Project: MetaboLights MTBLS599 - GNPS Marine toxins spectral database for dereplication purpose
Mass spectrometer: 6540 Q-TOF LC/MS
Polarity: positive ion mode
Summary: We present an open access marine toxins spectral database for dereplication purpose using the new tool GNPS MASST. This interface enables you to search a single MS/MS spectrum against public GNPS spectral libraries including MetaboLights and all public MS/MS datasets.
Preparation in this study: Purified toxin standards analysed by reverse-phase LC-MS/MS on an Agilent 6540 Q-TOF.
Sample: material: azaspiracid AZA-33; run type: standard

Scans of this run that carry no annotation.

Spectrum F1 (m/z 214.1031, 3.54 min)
62.9285,999 64.9270,434 65.0384,145 67.0533,234
67.9339,57 68.0479,62 69.0319,69 69.0689,114
70.0651,115 71.0485,206 73.0275,100 73.0643,74
77.0377,297 79.0531,212 80.0506,61 80.9735,54
81.0693,212 83.0483,65 84.0804,53 87.0432,186
89.0589,231 90.9767,108 91.0527,227 92.0524,70
93.0695,132 95.0845,76 97.0651,57 98.9832,96
101.0585,79 105.0684,140 109.0986,63 115.0519,86
119.0847,55 123.0803,77 139.9139,71 190.9111,62

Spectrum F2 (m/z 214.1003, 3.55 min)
62.9282,999 64.9260,436 65.0377,137 67.0534,337
69.0326,62 69.0689,93 70.0638,90 71.0483,175
73.0271,103 73.0643,80 77.0380,492 79.0535,289
81.0692,246 84.9591,83 87.0432,149 89.0591,296
90.9757,148 91.0531,333 93.0681,135 94.0645,66
95.0843,161 97.0641,109 98.9843,140 101.0580,82
103.0548,74 105.0694,130 107.0488,117 107.0847,114
115.0530,60 117.0691,70 119.0837,73 123.0795,114
128.0606,58 131.0833,65 145.1006,66 158.9627,64

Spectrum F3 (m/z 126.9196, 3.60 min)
62.9283,999 64.9264,369 65.0382,120 67.0537,162
69.0693,111 70.0650,127 71.0489,186 73.0281,156
77.0380,450 79.0533,183 80.0518,62 80.9471,51
80.9735,52 81.0689,136 83.0493,73 84.0807,114
84.9588,69 87.0429,143 89.0594,296 90.9750,92
91.0534,221 93.0691,108 94.0645,63 95.0488,55
95.0852,75 98.9838,111 99.0428,55 101.0581,68
105.0678,114 107.0469,58 107.0845,130 109.0639,66
109.0993,86 115.0527,61 121.0991,75 123.0810,103

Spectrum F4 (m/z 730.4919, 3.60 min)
62.9285,999 64.9263,431 65.0378,155 67.0530,303
69.0692,166 70.0645,79 71.0484,246 72.9363,78
73.0278,135 77.0382,367 78.0424,95 79.0539,256
80.0499,102 81.0696,226 83.0484,105 83.0836,70
84.9584,72 87.0433,176 89.0590,318 90.9763,117
91.0533,335 93.0692,149 94.0650,83 95.0843,207
97.0640,80 98.9824,93 101.0588,88 105.0682,139
107.0840,115 109.0644,75 109.1002,89 115.0525,93
117.0671,60 123.0787,116 133.0882,66 146.0952,67

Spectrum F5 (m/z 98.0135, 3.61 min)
62.9284,999 64.9267,421 65.0379,125 67.0538,252
69.0333,80 69.0698,148 70.0643,99 71.0487,147
71.0852,52 73.0280,127 77.0378,383 78.0427,67
79.0524,183 80.0526,67 81.0692,183 83.0847,72
84.0804,74 84.9587,58 85.0265,66 87.0435,170
88.0758,69 89.0586,325 90.9763,89 91.0538,229
93.0685,116 95.0847,115

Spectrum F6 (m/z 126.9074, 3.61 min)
62.9223,999 64.9209,410 65.0317,137 67.0473,328
69.0631,130 70.0577,171 71.0411,211 73.0213,172
77.0306,341 79.0456,149 80.0405,100 81.0623,217
82.0559,70 83.0400,89 84.0712,84 87.0345,138
89.0507,230 90.9664,153 91.0445,281 93.0593,104
94.0552,75 95.0748,119 97.0553,71 98.9742,106
101.0481,83 103.0433,69 105.0588,117 106.9406,87
107.0388,65 108.0701,75 109.0533,79 109.0910,78
111.0680,76 119.0726,115 120.0654,70 123.0688,114

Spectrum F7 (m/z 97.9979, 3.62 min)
62.9222,999 64.9201,430 65.0321,106 67.0465,266
69.0260,57 69.0623,117 70.0576,123 71.0416,265
73.0205,102 77.0298,400 78.0347,70 79.0453,237
80.0424,69 80.9641,59 81.0614,124 83.0409,58
83.0768,74 84.0727,58 85.0190,69 87.0353,179
89.0500,263 90.9660,131 91.0446,339 93.0586,166
94.0542,55 95.0391,73 95.0752,80

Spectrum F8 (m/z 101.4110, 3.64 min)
62.9225,999 64.9203,394 65.0322,155 67.0475,211
69.0634,72 70.0577,224 71.0424,221 72.0726,55
73.0209,153 77.0307,304 79.0463,313 80.0412,83
80.9405,61 81.0612,156 83.0775,82 84.0721,75
85.0551,54 87.0354,160 88.0672,57 89.0509,331
90.9679,130 91.0450,298 93.0594,138 94.0559,77
95.0403,58 95.0758,111 97.0545,88 98.0864,64
98.9749,76 99.0333,80

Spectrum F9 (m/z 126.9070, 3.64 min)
62.9220,999 64.9199,485 65.0314,141 67.0468,300
68.0421,73 69.0261,59 69.0617,152 70.0575,99
71.0414,123 72.9292,79 73.0211,77 77.0302,373
79.0453,261 80.0414,71 81.0597,165 84.9500,59
85.0551,63 87.0346,196 89.0503,362 90.9664,95
91.0439,309 93.0589,129 94.0564,61 95.0757,126
97.0552,66 98.9729,72 99.0313,59 102.0569,61
105.0583,123 107.0377,63 107.0738,114 109.0623,65
109.0896,81 119.0722,75 121.0885,83 123.0684,56

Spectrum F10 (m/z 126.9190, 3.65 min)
62.9283,999 64.9263,430 65.0376,125 67.0533,266
68.0488,64 69.0697,129 70.0645,205 71.0492,161
73.0285,124 77.0381,450 79.0533,198 80.0507,109
80.9480,60 81.0690,207 83.0849,76 87.0431,214
88.0739,81 89.0594,450 90.9762,150 91.0535,328
92.0514,72 93.0695,147 94.0647,119 95.0850,122
98.9830,99 101.0582,76 105.0688,165 106.0628,60
107.0836,65 109.0655,83 109.1013,102 111.0794,82
112.8959,77 115.0526,99 123.0794,105 123.9395,70

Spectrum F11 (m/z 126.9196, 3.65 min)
62.9283,999 64.9266,360 65.0375,140 67.0542,259
69.0334,69 69.0690,118 70.0652,150 71.0485,229
73.0279,99 77.0382,364 79.0537,175 80.9725,60
81.0690,173 83.0492,55 84.9587,65 87.0429,223
89.0596,276 90.9758,109 91.0531,192 93.0682,146
94.0645,93 95.0851,120 97.0634,88 98.9836,91
99.0419,70 101.0588,90 105.0681,123 106.0639,96
107.0488,91 107.0844,132 109.1004,83 115.0529,86
119.0843,83 123.0792,121

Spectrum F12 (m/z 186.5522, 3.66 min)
62.9222,999 64.9201,449 65.0314,164 67.0469,259
69.0629,169 70.0579,122 71.0417,210 73.0206,158
77.0304,357 79.0459,220 80.0430,114 81.0609,205
83.0768,89 84.9504,69 85.0182,63 87.0351,153
89.0501,316 90.9670,122 91.0450,287 92.0463,77
93.0468,66 93.0602,148 95.0746,108 97.0540,86
98.9731,68 101.0487,66 105.0590,93 107.0730,86
109.0891,64 115.0407,103 119.0722,93 121.0866,72
123.0676,70 133.0715,92 133.0840,91 136.0683,62

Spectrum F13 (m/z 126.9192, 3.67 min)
62.9286,999 63.0226,73 64.9266,342 65.0380,154
67.0536,273 69.0320,79 69.0692,169 70.0644,248
71.0486,243 73.0280,155 73.0631,59 77.0379,498
78.0429,73 79.0534,166 80.0529,76 80.9480,57
81.0695,168 83.0862,60 87.0434,166 88.0743,64
89.0590,338 90.9754,113 91.0536,205 93.0682,170
94.0658,61 95.0844,175 97.0637,113 105.0686,164
107.0696,70 107.0820,59 109.0710,82 109.1003,70
113.0592,69 117.0590,63 119.0859,67 123.0789,89

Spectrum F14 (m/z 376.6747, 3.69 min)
62.9286,999 64.9266,420 65.0381,98 67.0541,281
69.0332,107 69.0699,133 70.0650,155 71.0491,169
73.0286,185 77.0379,406 79.0530,344 80.0500,117
81.0696,172 83.0495,96 87.0434,215 89.0592,338
90.9760,119 91.0536,249 92.0539,64 93.0691,195
94.0641,96 95.0842,135 97.0638,112 98.9840,134
99.0424,69 101.0588,86 105.0694,122 107.0857,73
109.0652,92 113.0586,73 115.0509,86 117.0681,68
119.0859,80 121.1000,86 123.0798,124 133.0870,101

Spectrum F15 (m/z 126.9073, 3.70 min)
62.9228,999 64.9207,414 65.0324,107 67.0468,311
69.0271,64 69.0633,113 70.0588,161 71.0419,181
73.0213,103 73.0569,71 77.0313,404 79.0462,328
80.0469,117 80.9404,76 80.9658,62 81.0625,197
83.0771,72 84.0728,77 87.0359,186 89.0506,302
90.9674,154 91.0449,242 93.0601,123 95.0753,116
97.0547,74 98.9734,96 99.0339,82 101.0492,68
105.0587,160 106.0552,80 107.0380,67 107.0756,93
109.0536,72 119.0728,101 121.0884,75 123.0697,107

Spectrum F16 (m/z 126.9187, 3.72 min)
62.9283,999 64.9265,440 65.0387,149 67.0534,279
69.0326,73 69.0696,139 70.0644,172 71.0484,179
71.0843,68 73.0271,123 73.0638,73 77.0383,321
79.0535,195 80.0491,66 80.9730,106 81.0690,176
83.0849,78 84.9595,80 87.0437,155 89.0593,373
90.9754,162 91.0540,208 93.0679,154 94.0654,76
95.0860,162 97.0638,109 98.9835,102 101.0587,103
105.0695,106 106.0661,80 107.0837,74 109.0654,60
109.1005,82 111.0790,66 115.0526,70 123.0790,118

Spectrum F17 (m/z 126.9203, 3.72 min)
62.9284,999 64.9271,415 65.0375,105 67.0535,238
69.0697,76 70.0645,273 71.0480,179 73.0283,135
77.0379,349 79.0537,259 80.0500,61 80.9732,80
81.0339,66 81.0699,177 83.0477,71 84.9591,62
85.0279,92 87.0437,260 88.0757,82 89.0589,267
90.9750,164 91.0530,336 93.0680,122 95.0492,100
95.0850,101 97.0628,60 98.9829,129 101.0596,71
105.0693,144 107.0488,98 107.0834,60 109.1003,68
112.8968,58 115.0517,75 119.0847,78 123.0788,84

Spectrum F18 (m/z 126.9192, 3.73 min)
62.9282,999 64.9262,430 65.0384,147 67.0539,305
69.0329,105 69.0697,171 70.0648,177 71.0491,162
71.0856,63 73.0279,183 77.0379,369 79.0533,226
80.0509,60 80.9724,114 81.0695,205 84.9579,87
87.0432,174 88.0748,106 89.0590,385 90.9760,116
91.0538,269 93.0686,183 95.0570,63 95.0843,114
97.0649,130 98.9836,142 105.0700,67 106.0628,68
107.0848,113 109.0645,80 113.0581,62 115.0527,93
117.0676,78 121.1001,88 123.0796,111 123.9394,62

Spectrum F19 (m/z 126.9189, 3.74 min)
62.9285,999 64.9269,312 65.0383,132 67.0534,287
69.0690,100 70.0646,259 71.0489,180 71.0855,87
73.0274,184 73.0647,72 77.0381,417 79.0540,249
80.0504,98 80.9729,63 81.0689,176 82.0662,62
84.0813,64 87.0435,318 89.0591,355 90.9754,126
91.0531,239 93.0565,56 93.0686,115 95.0534,67
95.0843,121 97.0652,81 98.9835,184 101.0598,83
105.0685,118 107.0487,66 107.0844,78 109.0666,79
109.1007,76 115.0513,67 119.0856,72 123.0802,94

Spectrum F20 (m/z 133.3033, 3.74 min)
62.9283,999 64.9261,523 65.0382,139 67.0538,270
69.0341,97 69.0689,136 70.0644,195 71.0482,166
71.0847,120 72.9360,67 73.0274,111 73.0639,87
77.0377,420 79.0538,149 80.0526,96 80.9724,65
81.0688,213 84.9591,92 87.0431,182 89.0592,358
90.9752,95 91.0532,257 93.0572,74 93.0687,144
95.0846,119 96.9214,66 97.0653,100 98.9836,148
105.0687,107 107.0847,128 109.0639,68 113.0585,66
120.0804,67 121.1003,69 123.0791,116 130.0658,68

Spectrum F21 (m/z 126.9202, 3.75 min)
62.9284,999 64.9269,413 65.0380,118 67.0535,293
69.0692,156 70.0644,230 71.0482,215 71.0851,86
73.0284,171 73.0634,76 77.0379,352 79.0533,211
80.9477,77 81.0694,204 83.0491,82 83.0850,60
84.0788,55 87.0441,238 88.0749,93 89.0594,413
90.9761,72 91.0537,196 92.0514,57 93.0675,114
95.0845,118 97.0648,65 98.9835,164 99.0432,62
101.0585,103 105.0685,158 107.0497,69 107.0846,69
109.0996,68 119.0839,74 120.0794,55 123.0793,155

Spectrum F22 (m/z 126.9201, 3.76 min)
62.9285,999 64.9266,482 65.0379,134 67.0539,273
69.0694,172 70.0647,287 71.0486,163 71.0846,83
73.0276,140 77.0381,374 79.0534,296 80.0535,104
80.9734,87 81.0322,66 81.0693,168 83.0493,97
84.9577,85 85.0285,75 87.0440,195 88.0754,87
89.0593,386 90.9755,148 91.0535,286 93.0690,126
95.0844,143 98.9827,113 101.0603,95 105.0695,146
106.0644,67 107.0822,83 109.0635,87 109.1003,70
115.0522,125 119.0833,88 121.0992,78 123.0803,97

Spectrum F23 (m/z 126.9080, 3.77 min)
62.9228,999 64.9210,377 65.0321,154 67.0473,361
69.0252,61 69.0622,137 70.0587,151 71.0415,207
73.0213,102 77.0312,271 78.0367,67 79.0467,252
80.0437,67 80.9659,60 81.0614,212 83.0775,76
84.0720,80 87.0354,164 89.0512,321 90.9680,119
91.0451,247 93.0601,94 94.0548,57 95.0411,72
95.0755,78 98.9750,209 101.0494,59 105.0594,103
106.0574,69 107.0385,54 107.0752,109 109.0904,66
111.0708,66 119.0732,90 121.0875,63 123.0674,72

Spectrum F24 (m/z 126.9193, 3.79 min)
62.9285,999 64.9269,464 65.0386,106 67.0532,279
69.0332,72 69.0688,174 70.0651,193 71.0489,189
72.9368,96 73.0281,123 73.0642,95 77.0380,408
79.0531,250 80.0527,103 81.0690,233 83.0850,124
84.0794,76 87.0437,131 88.0761,93 89.0592,382
90.9770,81 91.0532,195 93.0557,69 93.0689,100
94.0675,90 95.0849,169 97.0638,80 98.9837,85
105.0695,110 106.0653,96 107.0488,74 107.0840,84
109.0665,78 109.1008,81 119.0847,80 123.0799,117

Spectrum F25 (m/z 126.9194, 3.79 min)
62.9285,999 64.9266,385 65.0389,89 67.0537,189
68.0504,87 69.0693,194 70.0642,202 71.0482,227
71.0851,104 73.0275,130 73.0650,65 77.0380,391
79.0539,230 80.0549,89 80.9476,65 80.9730,86
81.0699,170 83.0481,79 84.9589,69 85.0645,66
87.0436,224 88.0752,69 89.0593,360 90.9760,80
91.0538,287 93.0684,110 95.0841,83 98.9829,127
105.0687,157 107.0486,67 107.0846,99 109.0666,77
109.0998,85 115.0522,96 119.0852,111 123.0809,84

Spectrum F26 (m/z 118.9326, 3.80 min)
62.9287,999 64.9266,448 65.0381,176 67.0533,276
69.0324,83 69.0694,184 70.0644,274 71.0480,199
72.0804,70 73.0283,229 73.0638,73 77.0382,527
79.0535,321 80.0502,107 81.0332,67 81.0690,219
83.0481,63 83.0844,64 84.0804,70 87.0434,262
89.0590,407 90.9746,155 91.0531,285 93.0696,181
94.0656,102 95.0843,123 97.0640,70 98.9840,80
99.0433,70 105.0689,173 107.0484,98 107.0843,71
108.0800,98 109.0996,213 113.0597,64 115.0526,66

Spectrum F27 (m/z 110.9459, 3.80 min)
62.9286,999 64.9269,494 65.0380,140 67.0536,277
69.0320,64 69.0699,218 70.0648,211 71.0484,199
73.0284,181 73.0640,66 77.0378,359 79.0535,260
80.0545,138 80.9730,70 81.0696,226 83.0480,72
85.0276,67 87.0445,243 88.0746,85 89.0587,382
90.9757,102 91.0540,302 93.0556,68 93.0689,180
94.0640,60 95.0509,81 95.0841,147 97.0640,80
98.9844,103 99.0428,59 101.0591,129 105.0689,122
107.0833,59 108.0809,57 109.0654,105 109.1013,62

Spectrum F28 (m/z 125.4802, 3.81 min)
62.9288,999 64.9266,344 65.0378,109 67.0424,73
67.0538,331 69.0692,137 70.0644,143 71.0481,185
73.0277,152 77.0380,380 79.0535,255 80.0514,105
81.0691,161 83.0859,52 84.9584,65 87.0436,155
88.0739,55 89.0587,382 90.9755,128 91.0541,241
93.0677,102 94.0647,56 95.0852,139 97.0636,80
98.9829,91 99.0437,79 101.0589,61 105.0681,133
106.0653,75 107.0827,53 109.0640,57 109.1001,65
113.0596,54 115.0525,73 119.0853,64 123.0777,65

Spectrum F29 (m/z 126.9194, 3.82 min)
62.9285,999 64.9268,447 65.0390,92 67.0540,295
69.0333,62 69.0695,150 70.0647,292 71.0491,235
73.0280,135 73.0654,76 77.0377,301 79.0538,210
80.0535,92 81.0691,165 84.0807,65 84.9583,60
87.0438,210 88.0744,91 89.0591,370 90.9754,89
91.0531,196 93.0687,164 95.0849,135 97.0651,75
98.9835,69 99.0428,79 103.0532,60 105.0694,140
106.0646,63 107.0485,70 107.0850,64 109.1007,70
115.0494,78 119.0838,75 121.0982,63 123.0794,115

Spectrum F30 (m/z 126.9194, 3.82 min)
62.9285,999 63.0222,67 64.9265,362 65.0382,100
67.0538,274 69.0691,182 70.0654,253 71.0484,197
71.0840,102 73.0275,110 77.0377,336 79.0529,256
80.0529,74 81.0693,177 83.0846,67 84.0799,65
84.9591,67 87.0431,145 88.0757,86 89.0593,326
90.9761,149 91.0531,221 93.0692,163 94.0636,85
95.0853,174 97.0643,77 98.9831,87 99.0430,75
101.0600,84 105.0695,101 106.0654,74 107.0841,101
109.1006,99 119.0850,69 120.0785,62 123.0796,149

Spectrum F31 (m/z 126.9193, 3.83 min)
62.9285,999 64.9265,488 65.0382,155 67.0537,300
68.0481,60 69.0695,173 70.0646,255 71.0484,188
71.0858,89 73.0275,98 77.0380,403 79.0535,191
80.9729,60 81.0690,142 83.0487,77 83.0838,80
87.0433,143 89.0590,385 90.9761,116 91.0533,192
93.0693,185 94.0659,86 95.0521,63 95.0847,144
97.0649,59 98.9834,79 99.0421,67 101.0597,68
105.0696,99 107.0483,77 109.0997,81 112.8960,74
115.0505,83 119.0841,61 120.0798,63 123.0805,65

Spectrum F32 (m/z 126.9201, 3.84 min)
62.9284,999 64.9269,391 65.0380,109 67.0538,273
69.0328,78 69.0697,178 70.0647,235 71.0487,250
73.0281,136 77.0383,345 79.0539,273 80.0499,67
81.0696,195 84.0794,96 84.9590,60 86.0952,62
87.0437,161 88.0751,89 89.0597,392 90.9762,142
91.0535,267 93.0681,129 95.0495,62 95.0853,145
96.0800,64 98.9831,71 99.0446,69 101.0589,81
105.0694,140 107.0827,84 109.0997,74 111.0426,71
113.0583,71 115.0533,72 119.0838,107 123.0793,78

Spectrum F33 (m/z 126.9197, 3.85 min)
62.9286,999 64.9268,398 65.0379,78 67.0537,328
69.0700,157 70.0644,352 71.0486,254 71.0845,75
73.0279,266 73.0634,65 77.0384,373 79.0540,281
81.0690,178 83.0475,93 83.0852,65 84.0787,74
85.0293,67 85.0645,59 87.0428,209 89.0592,428
90.9757,135 91.0536,409 93.0556,68 93.0685,206
94.0643,62 95.0483,72 95.0851,171 97.0652,105
98.9833,109 105.0698,91 106.0668,93 107.0494,118
107.0836,78 109.1019,85 121.0994,121 123.0801,119

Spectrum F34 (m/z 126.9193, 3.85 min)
62.9286,999 64.9265,380 65.0378,91 67.0538,261
69.0325,93 69.0693,168 70.0650,313 71.0486,196
71.0850,66 73.0273,133 73.0639,57 77.0381,336
79.0534,238 80.0537,87 81.0693,195 83.0848,63
84.0801,64 87.0440,130 88.0751,97 89.0589,330
90.9756,105 91.0532,318 93.0690,195 94.0653,81
95.0497,69 95.0845,88 97.0640,63 98.9835,92
99.0426,63 105.0700,125 106.0643,99 109.0708,78
112.8954,73 113.0588,101 121.1008,66 123.0817,96

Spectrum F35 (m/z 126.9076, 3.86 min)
62.9225,999 64.9201,401 65.0314,151 67.0473,273
69.0258,72 69.0627,143 70.0584,362 71.0419,190
71.0784,164 73.0208,115 77.0309,381 78.0358,72
79.0462,323 80.0421,118 81.0614,153 82.0602,76
84.9509,107 87.0344,196 88.0668,147 89.0502,426
90.9670,104 91.0445,354 93.0606,168 95.0755,129
97.0550,112 99.0335,83 101.0492,80 105.0585,106
107.0734,111 109.0552,79 109.0896,84 117.0578,96
119.0720,91 120.0693,71 121.0873,83 123.0673,99

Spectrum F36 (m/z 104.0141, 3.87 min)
62.9285,999 64.9269,472 65.0384,136 67.0539,285
68.0507,48 68.9962,55 69.0697,193 70.0649,542
71.0484,217 71.0659,50 71.0849,77 73.0279,192
77.0380,458 78.0456,66 79.0537,282 80.0500,85
80.9473,53 81.0690,181 83.0472,72 83.0850,79
87.0430,198 88.0747,120 89.0590,406 90.9760,108
91.0532,280 93.0687,142 95.0498,54 95.0850,202
97.0648,73 97.0736,53 98.9824,59 101.0590,78

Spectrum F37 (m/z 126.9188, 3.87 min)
62.9284,999 64.9267,336 65.0376,147 67.0540,339
68.0492,54 69.0332,93 69.0690,212 70.0651,571
71.0488,261 73.0276,135 73.0647,57 77.0379,431
79.0532,172 80.0524,85 80.9471,58 81.0690,158
83.0838,92 87.0434,209 88.0753,168 89.0589,339
90.9753,122 91.0537,313 93.0697,120 95.0562,73
95.0847,182 96.9214,61 97.0656,87 99.0432,61
101.0586,96 105.0692,139 107.0839,73 109.0623,64
117.0682,80 119.0843,62 121.0998,56 123.0806,131

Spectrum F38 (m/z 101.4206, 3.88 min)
62.9283,999 64.9268,425 64.9758,50 65.0378,185
67.0535,203 68.0504,58 69.0694,211 70.0646,705
71.0485,187 71.0847,139 73.0282,206 77.0380,373
79.0530,257 80.0539,93 81.0695,221 83.0475,53
83.0852,87 87.0431,165 88.0752,172 89.0593,363
90.9750,100 91.0539,316 92.0504,52 93.0694,134
95.0555,61 95.0850,186 98.9828,67 99.0439,65

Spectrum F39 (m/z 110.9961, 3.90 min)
62.9284,999 64.9268,442 65.0378,130 67.0535,252
68.0490,89 69.0699,197 70.0645,739 71.0487,237
71.0853,176 73.0276,129 73.0646,63 77.0379,368
79.0529,219 80.0518,129 81.0692,128 83.0487,72
83.0855,81 84.0790,64 84.9585,78 87.0434,174
88.0750,253 89.0593,425 90.9759,78 91.0534,327
93.0562,63 93.0695,119 94.0659,69 95.0849,122
97.0639,74 98.9839,73 102.0656,72 105.0687,75
107.0481,100 107.0840,84 109.0655,89 109.1001,82

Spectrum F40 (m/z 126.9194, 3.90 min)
62.9284,999 64.9263,432 65.0377,144 67.0532,293
68.9968,76 69.0327,86 69.0697,224 70.0645,953
71.0481,174 71.0843,144 73.0277,178 73.0645,136
77.0379,418 79.0535,253 80.9470,75 81.0687,208
82.0652,95 84.9595,106 85.0636,81 87.0435,319
88.0749,330 89.0593,517 90.9759,84 91.0537,246
93.0553,72 93.0688,135 95.0842,171 97.0633,110
101.0578,89 103.0545,77 105.0695,156 107.0834,85
112.8957,78 115.0520,82 121.1009,83 123.0808,119
